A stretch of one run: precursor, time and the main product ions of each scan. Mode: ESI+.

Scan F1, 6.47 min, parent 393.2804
355.175	952
354.172	999
353.161	353
337.169	988
336.171	694
331.168	320
329.167	331
282.095	386
229.064	375
213.172	415
212.979	408
198.039	349
188.997	419
174.993	382

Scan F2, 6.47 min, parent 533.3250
533.326	999
531.361	55
531.314	56
367.142	68
366.149	150
365.145	929
363.130	42
355.104	33
301.124	34
255.073	30
200.967	44
180.974	30
139.068	34
133.100	30

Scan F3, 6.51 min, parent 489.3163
489.314	726
487.319	318
338.131	53
323.134	125
322.130	151
321.130	999
316.292	39
213.121	41
210.114	52
195.082	50
161.131	42
155.092	43
139.079	43
134.099	44

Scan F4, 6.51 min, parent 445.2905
445.290	718
443.292	280
386.307	45
370.279	50
329.111	43
311.292	52
283.233	46
279.105	58
278.106	137
277.104	999
167.117	50
167.035	60
148.038	41
123.116	41

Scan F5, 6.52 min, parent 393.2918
393.291	999
391.234	565
352.175	637
327.160	552
320.234	618
313.161	683
309.147	598
213.043	723
189.003	670
184.983	717
183.065	808
173.005	651
170.995	756
154.993	717

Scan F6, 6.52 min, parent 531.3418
531.344	999
529.661	56
529.332	65
528.345	56
497.289	72
464.972	54
417.162	52
365.157	119
354.184	54
325.967	53
323.106	58
250.249	54
225.146	51
149.140	58

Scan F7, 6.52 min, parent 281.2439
218.868	130
217.871	83
213.889	163
209.878	102
208.880	208
200.866	98
196.975	106
190.875	158
150.025	454
149.020	999
147.943	84
134.096	158
121.103	139
121.027	167

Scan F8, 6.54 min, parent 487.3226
487.322	999
484.478	37
406.749	38
371.014	34
331.658	36
322.138	57
321.131	170
319.077	76
267.165	41
255.092	35
232.903	39
201.141	33
149.025	34
129.029	33

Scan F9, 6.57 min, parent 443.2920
443.292	999
441.291	278
393.722	98
341.203	126
315.240	100
315.146	126
289.246	115
277.105	304
254.277	96
239.232	94
214.112	91
195.040	114
143.086	96
130.959	91

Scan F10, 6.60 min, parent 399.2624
332.946	313
311.284	261
290.922	240
283.256	364
233.074	278
229.917	329
185.011	280
151.978	261
147.111	236
131.971	229
126.966	245
117.957	310
116.971	254
115.959	999

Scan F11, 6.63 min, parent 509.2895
509.291	197
425.192	222
341.104	301
339.088	521
323.094	448
273.004	190
270.990	319
257.010	290
255.999	241
254.995	999
252.980	295
240.999	197
240.002	172
239.002	925

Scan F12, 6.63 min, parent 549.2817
549.282	999
547.487	111
547.378	315
547.344	102
530.475	99
382.321	98
381.144	146
359.255	119
298.957	90
242.022	102
219.026	105
185.113	132
136.118	90
91.056	98

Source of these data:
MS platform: maXis
Study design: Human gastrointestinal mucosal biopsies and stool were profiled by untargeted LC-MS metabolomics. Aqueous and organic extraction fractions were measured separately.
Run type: blank
Method: aqueous extract, maXis
Dataset: Human dataset
